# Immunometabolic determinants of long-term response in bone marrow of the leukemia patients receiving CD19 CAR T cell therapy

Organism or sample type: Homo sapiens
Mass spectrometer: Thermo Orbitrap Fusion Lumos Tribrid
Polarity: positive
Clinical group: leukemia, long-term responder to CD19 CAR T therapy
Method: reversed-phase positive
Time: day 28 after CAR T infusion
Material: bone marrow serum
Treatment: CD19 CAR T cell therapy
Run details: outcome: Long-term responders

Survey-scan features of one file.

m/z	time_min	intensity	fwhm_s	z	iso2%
674.4787	10.69	1.4e6	6	3	-
297.0826	10.69	1.4e6	2	-	-
736.9090	10.69	1.3e6	6	-	-
445.1198	10.69	1.2e6	2	-	-
745.5138	10.69	1.2e6	22	-	-
341.2664	10.69	1.1e6	2	-	-
299.0619	10.69	1.1e6	2	-	-
751.1822	10.69	8.9e5	10	-	-
689.8252	10.69	8.6e5	9	-	-
756.9197	10.69	8.4e5	6	-	-
753.1974	10.69	8.3e5	7	-	-
335.1516	10.70	5.4e6	3	-	-
336.1497	10.70	3.9e6	3	-	-
688.5023	10.70	1.7e6	10	2	-
762.0510	10.70	1.6e6	7	-	-
749.5089	10.70	1.5e6	8	-	-
834.5989	10.70	1.4e6	4	-	-
526.1053	10.70	1.2e6	3	-	-
467.3729	10.70	1.1e6	4	-	-
689.1556	10.70	1.0e6	9	-	-
716.2958	10.70	9.2e5	7	-	-
762.7795	10.70	8.4e5	22	-	-
804.3511	10.70	7.9e5	6	-	-
729.0007	10.70	7.8e5	3	-	-
786.8860	10.71	1.3e6	5	-	-
593.9437	10.71	1.1e6	6	-	-
707.2895	10.71	9.5e5	6	-	-
690.4783	10.71	8.5e5	3	2	-
228.2324	10.71	8.1e5	3	-	-
723.1785	10.72	1.3e6	6	3	-
611.4415	10.72	9.6e5	8	3	-
631.4463	10.72	8.2e5	8	-	-
710.4891	10.73	1.3e6	18	-	-
702.4805	10.73	1.2e6	16	-	-
112.5195	10.73	1.2e6	7	-	-
727.9034	10.73	1.0e6	11	-	-
666.4896	10.74	1.4e6	9	2	-
593.4422	10.74	1.3e6	4	-	-
737.8536	10.74	1.1e6	11	-	-
708.8379	10.74	1.0e6	8	-	-
667.7201	10.74	9.6e5	3	-	-
796.5459	10.74	9.5e5	8	-	-
746.5639	10.74	8.9e5	3	-	-
768.1931	10.74	8.7e5	8	-	-
672.2684	10.74	8.0e5	5	-	-
178.2879	10.75	4.3e6	3	-	-
786.5429	10.75	1.2e6	15	-	-
739.5377	10.75	1.1e6	6	2	-
719.3272	10.75	8.8e5	4	-	-
766.1289	10.75	8.3e5	11	-	-
768.0273	10.75	8.2e5	2	-	-
728.1039	10.75	8.1e5	7	-	-
678.7264	10.75	7.9e5	8	-	-
658.5102	10.76	2.1e6	5	1	-
352.3209	10.76	1.4e6	3	-	-
753.6838	10.76	1.4e6	6	-	-
675.4697	10.76	1.3e6	11	-	-
772.2100	10.76	1.3e6	9	-	-
669.4643	10.76	1.1e6	7	-	-
726.2570	10.76	1.0e6	12	-	-
744.5144	10.76	8.2e5	4	-	-
659.8053	10.77	1.3e6	10	3	-
813.0845	10.77	1.1e6	6	-	-
804.1533	10.77	1.1e6	4	-	-
739.0082	10.77	1.1e6	7	-	-
799.7123	10.77	1.0e6	5	-	-
757.1215	10.77	9.8e5	10	-	-
721.6624	10.77	9.1e5	3	2	-
835.5828	10.77	8.4e5	4	-	-
206.1056	10.78	2.1e6	2	-	-
263.2370	10.78	1.8e6	3	-	-
226.6192	10.78	1.3e6	2	-	-
190.9988	10.78	1.2e6	2	-	-
689.8793	10.78	1.2e6	12	-	-
748.3172	10.78	1.1e6	5	-	-
645.1302	10.78	1.1e6	6	3	-
786.7411	10.78	9.0e5	7	-	-
101.0114	10.78	8.8e5	12	-	-
824.5679	10.79	1.7e6	7	-	-
571.4607	10.79	1.6e6	6	-	-
795.5476	10.79	1.3e6	11	-	-
777.7368	10.79	1.1e6	11	-	-
734.5000	10.79	9.4e5	5	-	-
761.0190	10.79	9.4e5	11	-	-
667.9671	10.79	9.3e5	10	-	-
386.1653	10.80	2.6e6	2	-	-
802.5515	10.80	1.7e6	5	-	-
746.1801	10.80	1.4e6	2	-	-
753.5162	10.80	1.4e6	16	-	-
719.2977	10.80	1.1e6	9	-	-
724.1669	10.80	9.6e5	14	-	-
814.0617	10.80	8.6e5	7	-	-
644.4761	10.80	8.6e5	3	-	-
777.8643	10.80	8.0e5	5	-	-
526.4312	10.81	4.4e6	5	1	-
614.4838	10.81	3.1e6	6	-	-
704.4914	10.81	1.5e6	30	-	-
731.1078	10.81	1.5e6	4	-	-
729.7605	10.81	1.4e6	3	-	-
717.5234	10.81	1.3e6	7	-	-
755.5156	10.81	1.3e6	7	-	-
721.8308	10.81	1.2e6	7	-	-
738.5077	10.81	1.1e6	3	-	-
739.7117	10.81	1.1e6	12	-	-
769.1324	10.81	9.8e5	6	-	-
786.3418	10.81	9.7e5	5	-	-
880.5958	10.81	9.5e5	5	-	-
766.3281	10.81	8.3e5	7	-	-
749.5105	10.81	8.2e5	10	-	-
456.4051	10.81	7.9e5	3	-	-
570.4573	10.82	4.4e6	5	-	-
482.4050	10.82	4.3e6	6	-	-
763.0259	10.82	1.2e6	19	-	-
757.8685	10.82	1.0e6	8	-	-
721.9990	10.82	9.7e5	8	-	-
757.2011	10.82	9.3e5	9	-	-
785.0388	10.82	8.8e5	8	-	-
795.1463	10.82	8.5e5	6	-	-
701.6880	10.82	8.3e5	5	-	-
672.4665	10.82	7.9e5	12	-	-
675.3015	10.82	7.8e5	7	-	-
654.3319	10.83	4.4e6	2	-	-
787.5381	10.83	1.5e6	6	-	-
770.5295	10.83	1.3e6	13	-	-
710.2928	10.83	1.2e6	8	-	-
739.9128	10.83	1.1e6	7	-	-
760.5233	10.83	1.1e6	2	-	-
730.7070	10.83	1.0e6	15	-	-
742.8604	10.83	9.8e5	7	-	-
694.1618	10.83	9.6e5	9	-	-
790.5699	10.83	9.6e5	6	-	-
740.7676	10.83	8.7e5	9	-	-
684.0776	10.83	8.6e5	7	-	-
430.2799	10.83	8.3e5	7	-	-
704.2445	10.83	7.8e5	10	-	-
438.3790	10.84	4.0e6	6	1	-
367.1888	10.84	2.1e6	3	-	-
656.7137	10.84	1.7e6	5	-	-
698.4834	10.84	1.2e6	8	-	-
699.9848	10.84	1.1e6	8	-	-
715.5008	10.84	9.1e5	10	-	-
443.3342	10.84	8.8e5	3	-	-
217.1047	10.85	1.4e6	9	-	-
483.4084	10.85	1.4e6	6	-	-
806.7546	10.85	1.1e6	7	-	-
780.2019	10.85	1.0e6	9	-	-
729.1693	10.85	8.8e5	3	3	-
369.1861	10.85	8.4e5	3	-	-
777.9374	10.86	1.6e6	3	-	-
789.1440	10.86	9.3e5	7	-	-
835.9729	10.86	9.0e5	8	-	-
379.3205	10.86	8.9e5	4	-	-
827.5628	10.86	8.4e5	4	-	-
178.2878	10.87	4.0e6	3	-	-
759.9250	10.87	1.3e6	8	-	-
757.5307	10.87	1.2e6	8	-	-
751.1204	10.87	1.2e6	3	-	-
690.4768	10.87	1.1e6	7	-	-
756.5179	10.87	1.1e6	17	-	-
714.4915	10.87	1.1e6	10	-	-
768.9309	10.87	1.0e6	15	-	-
422.3840	10.87	8.9e5	5	-	-
815.5593	10.87	8.4e5	14	-	-
124.0869	10.88	4.2e6	4	-	-
394.3526	10.88	2.2e6	7	-	-
427.3031	10.88	2.0e6	3	-	-
717.4911	10.88	1.4e6	5	-	-
716.6622	10.88	1.3e6	7	-	-
387.3104	10.88	1.1e6	2	-	-
112.5195	10.88	9.6e5	5	-	-
713.2966	10.88	9.5e5	13	-	-
377.3260	10.88	8.8e5	4	-	-
751.3205	10.89	1.6e6	8	-	-
738.8425	10.89	1.6e6	5	-	-
755.8522	10.89	1.4e6	7	-	-
350.3265	10.89	1.4e6	11	-	-
836.5727	10.89	1.3e6	10	-	-
894.6123	10.89	1.2e6	11	-	-
772.5272	10.89	1.0e6	4	-	-
566.5701	10.89	1.0e6	19	-	-
707.4922	10.90	1.7e6	7	-	-
739.5097	10.90	1.6e6	6	-	-
100.9670	10.90	1.4e6	84	-	-
721.9007	10.90	1.4e6	7	-	-
865.5914	10.90	1.3e6	11	-	-
798.5479	10.90	9.5e5	6	-	-
378.3577	10.90	9.0e5	11	-	-
677.4661	10.90	8.3e5	4	-	-
813.5599	10.90	7.7e5	5	-	-
333.3000	10.90	7.7e5	11	-	-
268.2455	10.91	2.9e6	57	-	-
751.5193	10.91	1.9e6	24	-	-
709.4897	10.91	1.7e6	11	-	-
763.5249	10.91	1.6e6	14	-	-
722.1023	10.91	1.1e6	7	-	-
788.5427	10.91	1.0e6	5	-	-
467.3727	10.91	7.9e5	7	-	-
896.4634	10.92	1.8e6	2	-	-
740.5116	10.92	1.7e6	4	-	-
692.4804	10.92	1.6e6	12	-	-
